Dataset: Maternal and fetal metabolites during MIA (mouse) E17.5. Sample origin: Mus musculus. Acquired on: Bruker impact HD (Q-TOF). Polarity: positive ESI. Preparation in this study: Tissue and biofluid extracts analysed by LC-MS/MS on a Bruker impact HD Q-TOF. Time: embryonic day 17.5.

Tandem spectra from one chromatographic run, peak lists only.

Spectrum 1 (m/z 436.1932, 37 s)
Peak m/z	Relative
130.051	32
131.046	7
132.075	9
132.099	16
148.060	100
158.044	27
232.127	9
305.097	52
306.108	9
317.005	7

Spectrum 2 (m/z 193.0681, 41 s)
Peak m/z	Relative
132.960	21
136.062	74
137.065	32
150.969	14
161.024	9
164.985	13
170.041	11
170.066	100
171.071	10
193.070	19

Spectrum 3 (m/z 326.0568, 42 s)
Peak m/z	Relative
142.051	10
150.056	16
172.959	9
205.031	9
234.047	12
257.079	13
285.035	12
285.988	11
299.045	10
326.058	100

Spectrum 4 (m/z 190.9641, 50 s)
Peak m/z	Relative
113.010	13
116.995	16
132.956	13
136.063	78
142.951	14
146.973	14
150.968	19
164.997	17
167.021	14
170.065	100

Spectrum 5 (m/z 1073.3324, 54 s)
Peak m/z	Relative
137.046	100
138.048	5
269.089	71
270.090	11
537.170	68
538.174	15

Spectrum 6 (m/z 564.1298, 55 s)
Peak m/z	Relative
137.046	100
208.975	16
269.088	20
298.043	9
327.003	51
345.012	30
346.018	12
364.064	32
430.090	15
459.041	9

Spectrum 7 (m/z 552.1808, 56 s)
Peak m/z	Relative
135.031	5
137.045	9
152.057	100
153.062	7
224.038	8
284.099	54
285.107	4
311.030	4
329.043	8
422.101	11

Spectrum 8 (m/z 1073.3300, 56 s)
Peak m/z	Relative
137.046	100
138.050	8
269.088	61
270.093	5
537.169	57
538.173	17

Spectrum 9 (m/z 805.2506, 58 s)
Peak m/z	Relative
137.045	100
138.049	13
269.089	71
270.093	9
537.169	17
538.175	11

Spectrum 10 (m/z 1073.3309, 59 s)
Peak m/z	Relative
137.046	100
138.051	5
269.088	64
270.092	9
537.169	61
538.174	15

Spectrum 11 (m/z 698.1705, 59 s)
Peak m/z	Relative
137.045	100
208.974	9
269.088	29
327.004	35
327.998	7
345.017	16
430.094	16
459.045	13
564.137	13
591.091	10

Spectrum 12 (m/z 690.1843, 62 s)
Peak m/z	Relative
137.049	26
192.999	8
224.039	100
311.034	11
329.040	41
356.081	8
422.103	62
423.119	15
556.143	27
556.648	9

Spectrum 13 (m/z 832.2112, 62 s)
Peak m/z	Relative
137.047	100
269.086	47
327.002	50
345.017	25
459.048	22
537.163	15
563.655	14
564.138	42
564.633	21
591.093	34

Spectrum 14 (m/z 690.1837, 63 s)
Peak m/z	Relative
137.045	54
224.040	68
269.084	13
311.031	25
329.039	32
356.080	10
422.104	100
423.105	10
556.144	58
556.642	13

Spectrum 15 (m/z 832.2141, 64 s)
Peak m/z	Relative
137.045	100
232.044	10
269.086	33
327.005	43
345.015	16
459.044	12
537.169	12
564.134	26
564.628	14
591.094	17

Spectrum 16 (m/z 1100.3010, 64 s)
Peak m/z	Relative
137.046	100
152.057	25
269.090	39
284.097	24
291.070	30
327.005	17
430.097	41
459.047	23
591.088	38
831.729	24

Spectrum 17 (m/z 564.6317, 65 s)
Peak m/z	Relative
137.046	100
152.059	15
269.088	20
323.008	12
327.002	44
328.003	9
345.015	34
364.069	31
430.087	29
459.046	19

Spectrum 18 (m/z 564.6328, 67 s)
Peak m/z	Relative
137.045	100
152.057	58
284.105	19
298.047	21
327.007	62
344.054	18
345.016	54
364.071	18
430.088	22
459.048	16

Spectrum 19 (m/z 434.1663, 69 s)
Peak m/z	Relative
137.046	100
138.048	13
241.088	3
269.087	20

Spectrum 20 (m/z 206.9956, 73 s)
Peak m/z	Relative
133.962	9
143.962	9
150.968	17
158.974	12
164.987	31
182.027	10
196.972	9
198.120	12
198.947	9
206.995	100

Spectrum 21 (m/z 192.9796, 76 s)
Peak m/z	Relative
132.955	40
146.025	14
148.986	16
150.974	52
156.962	15
162.049	12
164.981	32
171.981	21
173.962	17
192.981	100

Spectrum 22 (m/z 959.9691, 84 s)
Peak m/z	Relative
355.073	8
379.423	9
386.880	13
474.949	9
564.378	9
737.414	8
749.519	10
921.990	9
957.975	20
959.964	100

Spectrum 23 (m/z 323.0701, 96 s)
Peak m/z	Relative
76.043	20
84.044	65
130.049	100
131.047	22
181.063	12
231.047	16
292.057	13
306.066	22
308.090	15
323.070	50

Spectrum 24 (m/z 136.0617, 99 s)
Peak m/z	Relative
116.984	9
124.948	10
136.062	100

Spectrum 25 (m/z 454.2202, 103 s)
Peak m/z	Relative
131.083	11
141.103	12
173.129	22
226.119	18
284.155	14
343.177	11
389.896	12
399.865	11
412.189	11
454.220	100

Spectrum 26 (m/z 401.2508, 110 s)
Peak m/z	Relative
129.104	12
175.117	19
223.157	8
228.131	6
271.170	9
338.937	6
363.744	6
371.188	6
382.203	6
401.250	100

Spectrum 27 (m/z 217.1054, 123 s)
Peak m/z	Relative
114.977	12
150.967	12
155.971	18
166.924	11
173.982	20
179.043	11
185.013	11
193.054	20
207.116	11
217.108	100

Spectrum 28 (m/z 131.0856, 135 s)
Peak m/z	Relative
86.097	14
94.011	13
103.053	11
120.031	13
121.953	12
129.066	25
131.085	100

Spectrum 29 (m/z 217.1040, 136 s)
Peak m/z	Relative
112.025	18
131.084	11
151.964	11
173.986	13
177.007	15
194.038	10
199.976	12
202.106	10
209.052	14
217.107	100

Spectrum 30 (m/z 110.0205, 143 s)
Peak m/z	Relative
77.998	30
86.007	53
87.004	88
96.009	100
99.016	20
99.049	38
104.948	22

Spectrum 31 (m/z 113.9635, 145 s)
Peak m/z	Relative
90.947	34
113.963	100

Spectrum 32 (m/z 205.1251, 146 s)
Peak m/z	Relative
121.032	17
145.066	17
160.037	12
162.032	11
164.121	24
169.067	24
177.008	13
181.122	15
183.021	16
205.129	100

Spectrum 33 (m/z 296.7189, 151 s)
Peak m/z	Relative
84.081	66
85.103	37
95.081	25
129.101	100
213.114	34
244.172	33
249.066	27
257.199	26
258.177	25
295.149	46

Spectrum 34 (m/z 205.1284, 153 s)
Peak m/z	Relative
133.962	8
162.963	9
163.010	9
169.080	8
178.117	7
180.996	9
183.035	10
187.114	21
194.204	11
205.130	100

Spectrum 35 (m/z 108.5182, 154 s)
Peak m/z	Relative
77.001	10
78.001	8
86.005	7
87.005	100
95.013	7
96.010	52
98.013	7
99.003	7
99.015	7
105.028	7

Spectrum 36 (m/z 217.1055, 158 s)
Peak m/z	Relative
91.054	12
100.082	10
129.995	12
133.927	18
134.949	10
175.018	9
176.142	9
192.004	10
192.970	8
217.104	100

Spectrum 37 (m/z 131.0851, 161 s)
Peak m/z	Relative
86.095	17
101.170	5
117.524	11
121.368	6
131.085	100

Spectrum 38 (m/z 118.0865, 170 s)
Peak m/z	Relative
84.928	7
118.087	100

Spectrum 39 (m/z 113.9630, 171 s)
Peak m/z	Relative
101.508	15
113.965	100

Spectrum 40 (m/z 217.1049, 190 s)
Peak m/z	Relative
133.930	17
138.104	6
150.973	12
151.938	7
158.018	5
158.967	8
161.096	5
172.971	11
191.088	8
217.105	100

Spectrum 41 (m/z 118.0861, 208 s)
Peak m/z	Relative
85.932	10
118.087	100

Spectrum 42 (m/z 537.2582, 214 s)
Peak m/z	Relative
119.085	100
120.089	22
123.056	83
129.053	17
135.080	20
281.136	17
415.211	83
416.226	19
438.185	15
482.092	15

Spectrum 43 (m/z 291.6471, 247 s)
Peak m/z	Relative
86.095	68
104.110	85
131.003	50
136.930	72
184.074	100
198.973	69
240.098	53
255.132	59
267.042	51
278.303	62

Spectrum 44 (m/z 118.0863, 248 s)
Peak m/z	Relative
110.960	12
118.086	100

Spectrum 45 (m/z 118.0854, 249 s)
Peak m/z	Relative
117.068	47
117.963	41
117.981	18
118.085	100

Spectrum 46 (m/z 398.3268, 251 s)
Peak m/z	Relative
85.029	13
144.101	6
153.113	7
177.175	5
270.942	9
340.209	6
349.026	8
355.980	7
396.266	8
398.331	100

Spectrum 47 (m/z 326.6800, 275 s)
Peak m/z	Relative
93.071	19
104.105	29
125.000	33
184.074	37
281.149	27
290.166	100
290.682	29
291.164	20
310.310	25
326.679	49

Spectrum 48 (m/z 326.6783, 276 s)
Peak m/z	Relative
124.998	23
150.047	34
167.045	30
184.074	43
280.902	25
281.159	20
290.105	19
290.162	100
300.053	26
310.310	26

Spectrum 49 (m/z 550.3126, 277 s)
Peak m/z	Relative
104.108	43
184.074	65
206.923	25
461.173	26
504.343	48
505.356	27
522.252	34
522.360	58
547.347	36
550.317	100

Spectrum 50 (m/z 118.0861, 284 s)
Peak m/z	Relative
98.975	9
103.956	4
106.026	13
113.025	10
118.084	100

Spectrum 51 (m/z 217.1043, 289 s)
Peak m/z	Relative
84.044	7
96.049	14
131.004	9
153.940	11
174.990	8
177.125	7
177.967	7
192.986	7
195.918	7
217.106	100

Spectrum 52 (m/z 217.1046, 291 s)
Peak m/z	Relative
133.979	8
155.982	6
165.969	6
167.885	7
174.955	13
190.985	5
193.081	8
194.004	7
195.016	13
217.104	100

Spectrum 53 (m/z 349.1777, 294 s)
Peak m/z	Relative
123.055	5
136.060	12
151.093	5
219.090	5
246.989	5
269.996	6
288.947	4
294.956	7
301.929	5
349.177	100

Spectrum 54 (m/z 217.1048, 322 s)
Peak m/z	Relative
131.008	9
133.929	5
142.949	8
151.941	6
170.983	5
171.116	6
192.905	5
200.783	15
210.983	10
217.103	100

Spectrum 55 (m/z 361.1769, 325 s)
Peak m/z	Relative
192.141	11
291.935	7
301.184	7
305.126	10
308.687	10
342.785	8
344.148	7
350.774	7
359.184	7
361.175	100

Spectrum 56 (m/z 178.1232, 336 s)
Peak m/z	Relative
76.023	9
119.048	12
135.994	9
145.067	8
165.941	7
167.027	9
178.125	100

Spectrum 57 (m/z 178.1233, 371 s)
Peak m/z	Relative
97.993	30
119.047	100
131.003	40
158.957	44
161.096	42

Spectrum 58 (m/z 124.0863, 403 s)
Peak m/z	Relative
123.056	100
123.085	4
123.965	6
124.039	11
124.060	18
124.087	22

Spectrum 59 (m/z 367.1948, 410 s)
Peak m/z	Relative
131.089	4
154.062	5
161.139	5
170.030	7
187.026	6
289.108	8
303.095	5
365.135	14
365.294	6
367.193	100

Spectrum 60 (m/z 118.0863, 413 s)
Peak m/z	Relative
103.963	6
118.087	100

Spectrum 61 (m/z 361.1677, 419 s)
Peak m/z	Relative
155.004	32
157.014	34
166.998	34
201.018	28
203.009	37
223.026	51
235.038	30
263.059	34
359.170	94
361.166	100

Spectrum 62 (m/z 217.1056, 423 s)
Peak m/z	Relative
80.945	9
130.999	10
132.951	9
157.012	8
161.003	11
174.960	18
192.920	8
206.065	12
213.000	10
217.105	100

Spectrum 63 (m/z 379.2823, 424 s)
Peak m/z	Relative
161.079	10
283.061	9
316.945	8
319.275	8
320.254	7
337.930	7
338.753	11
363.314	9
373.782	7
379.285	100

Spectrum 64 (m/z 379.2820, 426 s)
Peak m/z	Relative
145.018	8
173.024	6
179.000	11
191.014	6
241.883	6
268.169	8
283.824	7
330.869	6
337.167	7
379.284	100

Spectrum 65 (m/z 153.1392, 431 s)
Peak m/z	Relative
110.973	9
130.016	14
130.979	8
131.945	15
149.960	11
153.138	100

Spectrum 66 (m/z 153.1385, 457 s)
Peak m/z	Relative
131.543	15
135.929	20
153.138	100

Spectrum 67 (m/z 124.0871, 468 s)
Peak m/z	Relative
80.050	6
124.087	100

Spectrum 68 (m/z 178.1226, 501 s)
Peak m/z	Relative
119.050	18
135.925	11
153.942	5
178.124	100

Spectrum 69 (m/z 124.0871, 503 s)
Peak m/z	Relative
83.066	7
116.971	14
124.085	100

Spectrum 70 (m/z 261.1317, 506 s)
Peak m/z	Relative
85.946	81
129.068	72
161.044	53
170.963	100
202.096	58
207.840	53
220.907	70
254.712	44

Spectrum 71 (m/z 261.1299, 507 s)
Peak m/z	Relative
107.909	10
120.080	11
135.007	10
206.129	11
261.130	100

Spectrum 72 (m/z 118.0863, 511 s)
Peak m/z	Relative
76.935	9
118.086	100

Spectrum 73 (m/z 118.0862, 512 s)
Peak m/z	Relative
76.934	15
78.936	4
118.089	100

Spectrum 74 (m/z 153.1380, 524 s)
Peak m/z	Relative
109.103	12
133.976	7
153.140	100

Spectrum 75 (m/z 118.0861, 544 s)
Peak m/z	Relative
103.063	8
118.087	100

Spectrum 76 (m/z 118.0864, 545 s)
Peak m/z	Relative
94.931	4
118.088	100

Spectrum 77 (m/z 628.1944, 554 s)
Peak m/z	Relative
223.063	77
225.048	35
285.013	60
297.083	40
299.062	59
300.060	32
355.073	75
371.103	100
372.106	52
445.111	37

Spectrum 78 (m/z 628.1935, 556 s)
Peak m/z	Relative
223.065	37
225.040	35
241.075	15
281.047	13
285.011	16
355.067	37
371.103	100
373.097	19
445.117	28
539.306	14

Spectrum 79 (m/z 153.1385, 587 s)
Peak m/z	Relative
151.945	27
152.054	6
153.066	8
153.138	100

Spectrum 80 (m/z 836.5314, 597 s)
Peak m/z	Relative
131.089	7
184.075	16
201.163	6
651.538	91
652.538	36
653.549	14
695.505	46
696.505	29
697.507	14
836.531	100

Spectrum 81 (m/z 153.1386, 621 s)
Peak m/z	Relative
134.935	6
153.138	100

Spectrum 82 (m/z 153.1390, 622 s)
Peak m/z	Relative
133.930	5
153.139	100

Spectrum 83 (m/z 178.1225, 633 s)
Peak m/z	Relative
118.967	6
135.926	9
136.086	7
178.126	100

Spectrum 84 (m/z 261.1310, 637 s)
Peak m/z	Relative
121.063	8
135.095	8
203.051	9
238.877	12
261.131	100

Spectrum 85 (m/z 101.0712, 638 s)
Peak m/z	Relative
89.001	8
98.009	7
101.072	100

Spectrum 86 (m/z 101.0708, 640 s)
Peak m/z	Relative
89.003	15
98.006	7
101.071	100

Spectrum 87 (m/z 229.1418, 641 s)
Peak m/z	Relative
107.963	6
129.930	7
145.954	8
148.087	7
163.968	20
186.977	6
187.122	7
188.978	7
189.099	8
229.142	100

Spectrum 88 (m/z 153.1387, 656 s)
Peak m/z	Relative
124.083	6
153.139	100

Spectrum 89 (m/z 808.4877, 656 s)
Peak m/z	Relative
167.979	11
184.074	100
208.000	8
487.222	14
509.198	8
627.527	21
765.453	8
805.539	11
806.572	21
808.485	74

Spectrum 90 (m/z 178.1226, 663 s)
Peak m/z	Relative
111.438	5
115.736	10
119.048	26
178.125	100

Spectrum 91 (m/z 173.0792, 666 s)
Peak m/z	Relative
131.059	9
165.963	10
173.081	100

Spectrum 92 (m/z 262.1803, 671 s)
Peak m/z	Relative
80.946	6
156.091	7
189.977	6
219.179	6
220.864	6
237.893	6
238.902	6
243.880	8
245.151	13
262.178	100

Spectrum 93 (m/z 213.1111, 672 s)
Peak m/z	Relative
90.063	10
94.939	9
130.087	35
153.148	6
159.044	9
161.960	6
170.193	7
195.119	8
213.108	100

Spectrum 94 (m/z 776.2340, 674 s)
Peak m/z	Relative
184.072	43
223.064	36
225.041	44
285.007	36
299.062	55
355.068	100
359.027	33
371.101	95
372.104	71
445.125	36

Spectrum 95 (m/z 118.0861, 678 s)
Peak m/z	Relative
94.941	6
118.086	100

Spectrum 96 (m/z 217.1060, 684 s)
Peak m/z	Relative
80.948	8
90.974	6
133.934	8
149.118	8
151.034	7
153.930	9
158.072	5
174.962	18
192.975	11
217.103	100

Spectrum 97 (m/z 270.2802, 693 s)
Peak m/z	Relative
83.084	11
110.017	15
124.087	11
135.002	13
137.047	18
137.094	12
162.100	12
226.257	17
230.245	13
270.282	100

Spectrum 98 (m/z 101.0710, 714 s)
Peak m/z	Relative
89.002	21
101.071	100

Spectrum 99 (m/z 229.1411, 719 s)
Peak m/z	Relative
115.963	10
124.089	8
142.990	6
161.017	11
163.964	8
188.034	6
189.098	10
190.898	7
211.128	13
229.141	100

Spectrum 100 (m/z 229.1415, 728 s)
Peak m/z	Relative
85.882	6
86.107	8
107.015	12
163.963	14
181.977	5
186.980	7
189.111	11
206.001	13
210.145	7
229.141	100
